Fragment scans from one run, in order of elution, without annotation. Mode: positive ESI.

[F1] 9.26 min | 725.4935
mz_array = [115.077, 117.086, 137.112, 233.176, 337.107, 389.256, 447.296, 621.419, 723.599, 725.495]
intensity_array = [7, 7, 7, 7, 26, 8, 10, 9, 22, 100]

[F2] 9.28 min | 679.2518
mz_array = [337.104, 338.109, 365.137, 366.140, 381.385, 382.391, 645.632, 646.637, 661.618, 677.470]
intensity_array = [38, 9, 100, 22, 29, 5, 14, 9, 4, 6]

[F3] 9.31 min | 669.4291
mz_array = [646.429, 667.404, 669.431]
intensity_array = [5, 12, 100]

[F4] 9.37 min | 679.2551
mz_array = [337.106, 338.108, 365.137, 366.139, 367.138, 381.387, 382.390, 645.630, 677.387, 677.490]
intensity_array = [44, 6, 100, 19, 3, 12, 3, 11, 4, 3]

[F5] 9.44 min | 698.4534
mz_array = [337.105, 367.305, 384.325, 385.331, 401.353, 665.593, 675.443, 698.453]
intensity_array = [6, 4, 22, 9, 9, 12, 4, 100]

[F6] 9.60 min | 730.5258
mz_array = [108.086, 117.091, 137.108, 157.126, 175.133, 505.335, 727.470, 727.975, 728.477, 728.975]
intensity_array = [12, 18, 7, 8, 15, 7, 100, 98, 38, 15]

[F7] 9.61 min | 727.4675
mz_array = [108.086, 115.077, 117.091, 137.104, 175.133, 233.175, 704.463, 725.498, 725.830, 727.470]
intensity_array = [11, 14, 12, 9, 9, 9, 8, 58, 68, 100]

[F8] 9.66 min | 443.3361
mz_array = [441.333, 443.335]
intensity_array = [5, 100]

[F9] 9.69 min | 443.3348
mz_array = [399.230, 443.336]
intensity_array = [4, 100]

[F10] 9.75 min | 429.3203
mz_array = [117.980, 311.294, 312.298, 324.327, 427.342, 429.319]
intensity_array = [4, 31, 6, 10, 25, 100]

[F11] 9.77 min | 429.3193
mz_array = [309.276, 311.292, 324.326, 427.339, 429.320]
intensity_array = [4, 29, 10, 24, 100]

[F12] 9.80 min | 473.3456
mz_array = [251.044, 307.109, 363.170, 471.366, 473.348]
intensity_array = [4, 7, 5, 71, 100]

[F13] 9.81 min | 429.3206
mz_array = [309.283, 311.295, 312.299, 324.325, 427.337, 429.320]
intensity_array = [5, 27, 5, 8, 30, 100]

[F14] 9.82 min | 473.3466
mz_array = [251.053, 307.104, 363.174, 471.279, 471.365, 473.346]
intensity_array = [4, 3, 6, 4, 66, 100]

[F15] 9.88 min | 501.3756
mz_array = [499.366, 501.378]
intensity_array = [12, 100]

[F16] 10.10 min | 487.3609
mz_array = [485.343, 485.378, 487.362]
intensity_array = [16, 9, 100]

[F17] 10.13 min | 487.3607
mz_array = [485.306, 485.346, 485.376, 487.360]
intensity_array = [5, 7, 12, 100]

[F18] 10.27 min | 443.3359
mz_array = [441.319, 443.336]
intensity_array = [6, 100]

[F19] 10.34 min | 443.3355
mz_array = [441.346, 443.336]
intensity_array = [5, 100]

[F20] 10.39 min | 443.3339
mz_array = [399.245, 441.354, 443.335]
intensity_array = [5, 5, 100]

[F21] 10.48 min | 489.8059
mz_array = [318.788, 336.801, 487.360]
intensity_array = [6, 5, 100]

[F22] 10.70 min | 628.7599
mz_array = [174.072, 261.134, 286.883, 380.257, 389.259, 505.336, 628.758]
intensity_array = [5, 6, 11, 5, 7, 5, 100]

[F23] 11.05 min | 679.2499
mz_array = [288.880, 337.105, 338.109, 365.069, 365.137, 366.138, 677.415]
intensity_array = [6, 41, 5, 3, 100, 19, 10]

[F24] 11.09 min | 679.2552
mz_array = [270.869, 288.878, 290.874, 337.105, 338.109, 365.136, 366.139, 677.405]
intensity_array = [4, 4, 4, 45, 7, 100, 32, 6]

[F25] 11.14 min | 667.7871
mz_array = [409.271, 438.284, 467.310, 496.321, 665.959, 666.202, 667.787]
intensity_array = [5, 4, 4, 4, 8, 5, 100]

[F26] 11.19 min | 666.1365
mz_array = [87.045, 117.095, 175.132, 380.247, 409.270, 438.289, 447.295, 467.310, 496.332, 663.462]
intensity_array = [50, 88, 68, 62, 100, 64, 89, 56, 83, 95]

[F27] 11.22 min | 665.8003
mz_array = [389.247, 438.284, 447.301, 525.354, 551.332, 554.372, 663.467]
intensity_array = [50, 48, 47, 48, 39, 51, 100]

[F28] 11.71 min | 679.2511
mz_array = [337.105, 338.110, 365.065, 365.135, 366.139, 677.407]
intensity_array = [62, 6, 3, 100, 18, 11]

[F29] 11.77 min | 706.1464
mz_array = [365.136, 366.138, 447.293, 525.345, 706.146]
intensity_array = [100, 21, 5, 8, 78]

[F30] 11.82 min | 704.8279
mz_array = [365.136, 366.141, 447.297, 467.310]
intensity_array = [100, 25, 10, 11]

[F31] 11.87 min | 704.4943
mz_array = [313.196, 365.136, 366.138, 371.241, 380.753, 409.263, 438.291, 467.315, 505.338]
intensity_array = [7, 100, 14, 6, 5, 8, 9, 8, 8]

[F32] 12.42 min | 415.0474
mz_array = [105.033, 149.059, 150.063, 150.982, 195.008, 212.985, 239.001, 265.014, 283.026, 284.029]
intensity_array = [29, 100, 13, 8, 10, 14, 20, 5, 28, 5]

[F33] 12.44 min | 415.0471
mz_array = [105.034, 149.060, 150.062, 150.984, 195.010, 212.984, 238.998, 257.012, 265.014, 283.024]
intensity_array = [27, 100, 13, 12, 9, 11, 17, 5, 8, 28]

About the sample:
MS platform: maXis
Method: C18 RP-UPLC maXis Impact positive mode
Run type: blank
Tags: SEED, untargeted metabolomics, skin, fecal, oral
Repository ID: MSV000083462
